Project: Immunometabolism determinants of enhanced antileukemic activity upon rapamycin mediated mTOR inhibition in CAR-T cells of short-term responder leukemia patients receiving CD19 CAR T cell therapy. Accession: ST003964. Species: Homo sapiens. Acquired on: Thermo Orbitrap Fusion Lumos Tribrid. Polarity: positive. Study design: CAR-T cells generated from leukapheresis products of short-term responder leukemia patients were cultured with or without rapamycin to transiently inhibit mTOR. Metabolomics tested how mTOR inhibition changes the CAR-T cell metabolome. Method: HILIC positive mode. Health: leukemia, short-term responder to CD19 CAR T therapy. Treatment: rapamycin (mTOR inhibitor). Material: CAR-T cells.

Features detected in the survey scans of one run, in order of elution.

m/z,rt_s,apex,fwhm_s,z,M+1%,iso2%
144.0656,766,1.7e5,5,-,-,-
102.1277,767,5.8e5,10,-,-,-
197.1010,767,4.2e5,7,1,9,-
104.9923,768,4.6e5,2,-,-,-
346.0411,768,2.8e5,5,-,-,-
176.1160,768,1.4e5,8,-,-,-
447.0676,769,6.3e5,4,1,12,-
125.1074,769,6.0e5,25,-,-,-
295.0781,769,2.4e5,6,-,-,-
273.0372,769,2.2e5,7,-,-,-
127.0979,769,3.2e5,11,-,-,-
283.0191,770,1.6e5,8,-,-,-
361.0789,771,6.4e5,4,1,12,-
339.0969,771,6.1e5,4,1,11,-
147.1129,771,6.0e5,9,1,9,-
81.0447,771,3.5e5,10,-,-,-
83.0604,771,1.2e6,10,-,-,-
84.0808,771,1.8e5,10,-,-,-
130.0863,772,3.1e5,8,-,-,-
295.0684,773,1.6e5,5,-,-,-
120.9662,773,1.5e5,6,-,-,-
277.1031,773,5.2e5,4,1,11,-
156.0421,773,4.4e5,20,-,-,-
164.9205,773,1.2e5,10,-,-,-
142.9386,774,5.6e5,6,-,-,-
584.0886,774,5.5e5,4,1,16,6
124.0869,774,3.9e5,6,-,-,-
589.0440,774,3.7e5,4,-,-,-
218.9748,774,3.0e5,5,-,-,-
262.8881,774,2.7e5,5,-,-,-
275.9252,774,2.6e5,6,-,-,-
116.0706,774,2.3e5,18,-,-,-
422.0361,774,2.0e5,5,-,-,-
430.8514,774,1.5e5,5,-,-,-
332.8752,774,1.5e5,6,-,-,-
426.9912,774,3.5e5,4,-,-,-
97.0284,774,1.5e5,5,-,-,-
142.0264,776,1.8e5,21,-,-,-
262.8976,776,1.6e5,16,-,-,-
378.0576,776,5.9e5,5,1,13,-
400.0397,777,1.8e5,4,-,-,-
133.0972,777,1.7e5,12,-,-,-
212.0431,777,6.7e5,8,-,-,-
118.1227,778,8.4e5,8,-,-,-
102.1277,779,5.6e5,6,-,-,-
362.0628,780,5.5e5,5,1,12,-
74.0964,781,1.2e6,17,-,-,-
83.0604,781,1.1e6,9,-,-,-
118.1227,781,8.5e5,12,-,-,-
293.9454,781,1.2e5,56,-,-,-
430.8617,782,2.7e5,26,-,-,-
177.9577,782,3.2e5,153,-,-,-
170.0577,782,2.5e5,27,-,-,-
291.1302,782,1.9e5,5,-,-,-
275.9346,783,8.0e5,60,-,-,-
252.0198,783,4.8e5,93,-,-,-
262.9070,783,3.5e5,26,-,-,-
196.0040,785,4.3e5,82,-,-,-
241.0313,786,1.8e5,10,-,-,-
452.8434,786,1.6e5,26,-,-,-
104.9923,787,6.1e5,20,-,-,-
124.0869,787,3.6e5,9,-,-,-
297.9167,787,1.7e5,28,-,-,-
125.1074,787,6.1e5,30,-,-,-
97.9913,788,2.7e5,32,-,-,-
154.9774,790,5.3e5,78,-,-,-
228.0198,790,3.3e5,74,-,-,-
354.8669,790,3.2e5,28,-,-,-
152.0473,790,2.9e5,149,-,-,-
428.0366,790,1.4e5,39,-,-,-
102.0913,792,2.5e5,6,-,-,-
229.0039,792,1.6e5,74,-,-,-
156.0768,792,7.2e5,42,-,-,-
376.8487,792,1.4e5,25,-,-,-
427.0951,793,3.8e5,8,1,19,11
256.8900,793,2.3e5,31,-,-,-
259.9605,793,1.2e5,24,-,-,-
304.0325,794,2.2e5,18,-,-,-
110.0713,795,1.6e5,44,-,-,-
319.9971,795,1.4e5,20,-,-,-
210.9931,795,2.6e5,141,-,-,-
206.0553,796,1.2e6,22,1,6,-
218.9844,796,1.1e6,151,1,7,-
613.1586,796,3.3e5,7,1,29,9
97.9914,796,3.2e5,6,-,-,-
326.0142,796,2.3e5,16,-,-,-
262.0508,796,1.2e5,15,-,-,-
102.0914,796,3.1e5,5,-,-,-
222.0054,797,1.4e5,16,-,-,-
102.1277,797,5.6e5,9,-,-,-
83.0604,800,9.5e5,3,-,-,-
102.0914,800,3.7e5,6,-,-,-
282.0415,800,2.3e5,34,-,-,-
335.9463,800,1.3e5,35,-,-,-
155.9743,802,1.5e6,14,-,-,-
118.1227,803,6.6e5,11,-,-,-
125.1073,803,5.7e5,3,-,-,-
414.8841,803,1.3e5,16,-,-,-
120.1019,804,3.3e5,39,-,-,-
97.9913,804,3.2e5,9,-,-,-
166.0547,806,3.3e5,16,-,-,-
160.0455,806,1.3e5,20,-,-,-
222.0015,806,1.0e6,21,1,12,-
102.1277,806,5.5e5,11,-,-,-
124.0870,806,3.3e5,20,-,-,-
299.9863,806,1.8e5,23,-,-,-
357.9342,806,1.3e5,15,-,-,-
206.0275,806,1.3e5,21,-,-,-
259.9574,807,3.6e5,19,-,-,-
319.9694,807,2.6e5,25,-,-,-
125.0251,807,1.9e5,23,-,-,-
266.0640,807,1.8e5,16,-,-,-
267.0479,807,4.4e5,13,1,31,-
322.9904,807,1.6e5,25,-,-,-
124.0243,809,1.5e6,23,1,5,16
118.1226,809,5.9e5,3,-,-,-
125.1073,809,5.4e5,7,-,-,-
202.0561,809,4.7e5,24,-,-,-
243.9834,809,2.8e5,23,-,-,-
247.0042,809,2.4e5,20,-,-,-
277.9677,809,1.5e5,18,-,-,-
142.0350,809,1.6e6,16,1,12,15
183.0616,809,6.6e5,20,-,-,-
203.0067,809,5.4e5,23,1,16,20
266.0362,809,2.1e5,15,-,-,-
281.9392,809,2.1e5,19,-,-,-
138.0275,809,2.0e5,18,-,-,-
123.0404,809,1.9e5,21,-,-,-
269.0454,809,1.3e5,15,-,-,-
106.0862,810,5.4e5,4,-,-,-
307.0629,810,2.0e5,13,-,-,-
223.9990,810,1.6e5,22,-,-,-
282.0137,811,6.8e5,26,1,17,-
102.1277,811,4.8e5,4,-,-,-
284.0467,811,1.8e5,14,-,-,-
104.9923,812,4.9e5,9,-,-,-
98.9752,812,2.8e5,48,-,-,-
240.0120,812,2.0e5,20,-,-,-
300.0244,812,1.9e5,25,-,-,-
165.0009,812,1.7e5,20,-,-,-
297.9852,813,1.4e5,9,-,-,-
106.0862,813,5.8e5,4,-,-,-
118.1226,815,6.1e5,3,-,-,-
125.1073,819,5.7e5,6,-,-,-
102.1277,819,4.8e5,5,-,-,-
171.1492,819,3.1e5,270,-,-,-
97.9913,821,3.6e5,18,-,-,-
98.9753,822,3.4e5,12,-,-,-
125.1074,823,5.6e5,10,-,-,-
102.1277,824,5.1e5,4,-,-,-
124.0870,826,3.0e5,10,-,-,-
104.9923,827,5.4e5,15,-,-,-
313.8892,827,1.3e5,41,-,-,-
106.0863,827,5.7e5,28,1,6,5
291.9073,827,3.0e5,74,-,-,-
248.1063,827,2.0e5,109,-,-,-
102.1277,828,4.8e5,7,-,-,-
74.0964,829,9.6e5,5,-,-,-
253.9513,829,2.8e5,90,-,-,-
234.9069,830,2.4e5,87,-,-,-
196.9509,831,5.0e5,85,-,-,-
83.0603,831,8.7e5,28,-,-,-
125.1073,831,5.2e5,5,-,-,-
234.9568,831,3.0e5,94,-,-,-
104.9923,832,4.8e5,20,-,-,-
218.9344,833,3.4e5,124,-,-,-
97.9913,836,4.8e5,11,-,-,-
98.9752,836,4.1e5,6,-,-,-
335.9468,836,2.5e5,58,-,-,-
256.9646,836,2.3e5,71,-,-,-
112.9784,836,2.2e5,103,-,-,-
143.9948,836,2.0e5,92,-,-,-
158.9964,836,2.0e5,89,-,-,-
195.9683,836,2.0e5,117,-,-,-
113.9637,836,1.7e5,88,-,-,-
180.9786,836,1.2e6,110,-,-,-
297.9914,836,9.0e5,71,1,9,-
125.1073,836,5.0e5,4,-,-,-
199.0391,836,3.9e5,102,-,-,-
193.9301,836,2.8e5,79,-,-,-
124.0869,836,2.7e5,5,-,-,-
354.9402,836,2.1e5,73,-,-,-
218.0338,837,2.1e5,97,-,-,-
201.0264,837,1.8e5,81,-,-,-
74.0964,837,9.0e5,12,-,-,-
237.9789,837,6.1e5,150,-,-,-
338.9676,838,3.2e5,70,-,-,-
139.0180,838,2.9e5,21,-,-,-
173.9849,839,6.3e5,89,-,-,-
313.9638,839,5.4e5,79,-,-,-
102.1277,839,4.7e5,7,-,-,-
98.9752,839,3.9e5,13,-,-,-
154.0050,839,3.3e5,112,-,-,-
195.0056,839,2.4e5,89,-,-,-
198.0042,839,2.2e5,86,-,-,-
215.0114,839,1.6e5,83,-,-,-
139.0179,842,2.8e5,11,-,-,-
124.0869,842,2.6e5,8,-,-,-
351.9193,842,2.3e5,57,-,-,-
185.0214,842,2.0e5,84,-,-,-
